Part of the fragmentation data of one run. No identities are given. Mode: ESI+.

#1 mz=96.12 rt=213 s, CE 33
peak_mz: 94.92 95.89
abundance: 60 100

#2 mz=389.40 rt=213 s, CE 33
peak_mz: 312.43 313.21 314.28 324.40 325.33 326.39 342.43 343.29 344.24 370.48 371.35 372.44
abundance: 19 100 33 6 53 19 5 18 7 16 90 38

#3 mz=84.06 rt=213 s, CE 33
peak_mz: 82.87 83.86
abundance: 3 100

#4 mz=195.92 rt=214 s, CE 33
peak_mz: 163.16 163.83 177.05 178.01 181.85
abundance: 20 100 4 4 4

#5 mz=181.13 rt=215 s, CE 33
peak_mz: 132.94 133.99 135.03 136.05 161.86
abundance: 52 100 31 3 4

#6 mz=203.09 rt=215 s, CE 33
peak_mz: 156.01 159.00 160.04 185.13
abundance: 3 100 20 17

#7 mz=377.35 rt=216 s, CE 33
peak_mz: 150.15 173.15 215.13 226.02 227.08 232.98 242.13 270.04 281.41 291.51 296.09 312.42 313.30 314.29 319.54 322.23 329.21 330.25 331.11 332.10 332.90 333.51 334.31 341.20 343.24 344.25 345.35 346.37 348.36 349.18 350.44 358.36 359.36 360.40 363.71 374.20
abundance: 7 8 8 95 19 7 9 8 9 9 7 6 13 11 8 8 17 25 10 32 14 52 15 13 24 38 9 8 7 7 9 67 100 32 21 8

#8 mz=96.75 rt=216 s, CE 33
peak_mz: 55.04 67.76 78.91 96.98
abundance: 1 3 1 100

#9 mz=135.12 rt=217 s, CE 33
peak_mz: 88.85 134.95
abundance: 4 100

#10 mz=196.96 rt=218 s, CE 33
peak_mz: 163.07 164.01 165.06 178.02 179.04 180.04
abundance: 15 27 7 6 14 100

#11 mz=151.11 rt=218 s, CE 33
peak_mz: 122.14 123.06 124.03 132.93 151.08
abundance: 14 100 13 4 28

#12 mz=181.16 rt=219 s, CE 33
peak_mz: 132.02 133.12 133.99 135.01 161.96 163.06
abundance: 4 76 100 26 4 5

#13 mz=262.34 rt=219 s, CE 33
peak_mz: 200.25 201.28 244.24
abundance: 100 13 11

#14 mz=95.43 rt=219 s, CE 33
peak_mz: 94.91 95.87
abundance: 83 100

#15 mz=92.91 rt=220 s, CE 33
peak_mz: 60.08 60.90 62.07 74.08 74.88 93.16
abundance: 1 1 1 1 1 100

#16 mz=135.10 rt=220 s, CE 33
peak_mz: 89.02 107.04 135.01
abundance: 25 1 100

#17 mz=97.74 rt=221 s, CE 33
peak_mz: 54.99 68.91 97.89
abundance: 1 3 100

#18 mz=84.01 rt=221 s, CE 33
peak_mz: 83.90
abundance: 100

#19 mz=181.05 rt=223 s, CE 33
peak_mz: 132.16 133.10 134.04 134.99 148.98 162.15 163.04
abundance: 5 62 100 20 4 5 15

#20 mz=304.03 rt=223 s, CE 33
peak_mz: 199.10 200.16 218.11 285.28 286.29 286.93
abundance: 20 30 6 5 20 100

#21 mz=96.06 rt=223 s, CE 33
peak_mz: 94.99 95.95
abundance: 69 100

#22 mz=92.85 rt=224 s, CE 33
peak_mz: 59.97 72.92 74.95 92.93
abundance: 1 1 2 100

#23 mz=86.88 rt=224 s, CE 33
peak_mz: 56.94 68.95 69.88 86.85
abundance: 1 1 1 100

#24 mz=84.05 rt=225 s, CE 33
peak_mz: 82.89 83.87
abundance: 4 100

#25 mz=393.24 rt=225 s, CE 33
peak_mz: 148.90 149.99 151.09 166.98 167.89 185.09 201.09 203.11 212.95 214.15 215.11 221.02 227.21 231.23 233.20 242.96 261.09 261.92 273.26 278.84 279.95 303.27 304.18 309.40 333.48 334.46 338.20 340.42 343.30 357.40 360.27 361.42 374.52 375.24 376.36 384.36
abundance: 100 44 10 17 9 21 7 29 9 8 7 9 5 20 7 5 52 11 24 28 31 10 4 5 10 5 7 5 5 8 8 9 16 9 4 27

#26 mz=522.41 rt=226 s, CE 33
peak_mz: 192.15 193.09 227.15 311.26 313.36 324.25 325.38 328.46 329.34 330.25 331.28 457.53 458.42 503.41 504.36 505.41
abundance: 16 6 6 3 4 4 4 13 100 17 7 3 4 20 42 22

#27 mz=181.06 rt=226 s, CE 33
peak_mz: 132.16 133.00 133.96 135.00 149.01 162.03 163.06
abundance: 6 71 100 25 4 4 17

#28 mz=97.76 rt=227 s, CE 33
peak_mz: 55.04 68.89 69.94 97.90
abundance: 1 2 1 100

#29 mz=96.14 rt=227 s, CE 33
peak_mz: 94.87 95.91
abundance: 50 100

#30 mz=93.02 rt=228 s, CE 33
peak_mz: 60.89 74.10 92.94
abundance: 2 1 100

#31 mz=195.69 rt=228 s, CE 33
peak_mz: 163.14 163.93 177.07 177.99 179.00 181.68
abundance: 39 100 6 6 3 5

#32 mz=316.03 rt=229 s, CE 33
peak_mz: 245.19 271.21 297.15 298.45 299.21
abundance: 4 5 3 19 100

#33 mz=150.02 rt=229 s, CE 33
peak_mz: 121.09 121.96 123.00 129.98 130.96 131.94 133.07 148.01 149.94
abundance: 1 6 11 3 21 26 4 2 100

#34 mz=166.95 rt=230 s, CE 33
peak_mz: 83.88 119.84 121.01 133.99 134.98 138.07 139.13 147.98 149.08 150.12 152.83 167.02
abundance: 4 12 14 4 95 7 6 10 30 100 10 3

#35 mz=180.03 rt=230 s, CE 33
peak_mz: 132.06 133.00 133.96 162.99
abundance: 4 16 10 100

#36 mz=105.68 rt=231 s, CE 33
peak_mz: 59.93 72.90 76.80 86.94 87.91 88.99 105.83
abundance: 1 2 1 1 5 2 100

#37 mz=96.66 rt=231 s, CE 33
peak_mz: 54.92 68.93 79.01 96.81
abundance: 1 1 1 100

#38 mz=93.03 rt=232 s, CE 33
peak_mz: 60.72 74.87 75.96 92.88
abundance: 2 2 1 100

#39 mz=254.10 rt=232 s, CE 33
peak_mz: 237.02
abundance: 100

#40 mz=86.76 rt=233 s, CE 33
peak_mz: 68.88 86.92
abundance: 1 100

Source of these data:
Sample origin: Nicotiana tabacum
Strain: White Burley
Method: LC-MS positive ion mode, Thermo LTQ
Material: leaf
Title: M-CMV infected Nicotiana tabacum
Repository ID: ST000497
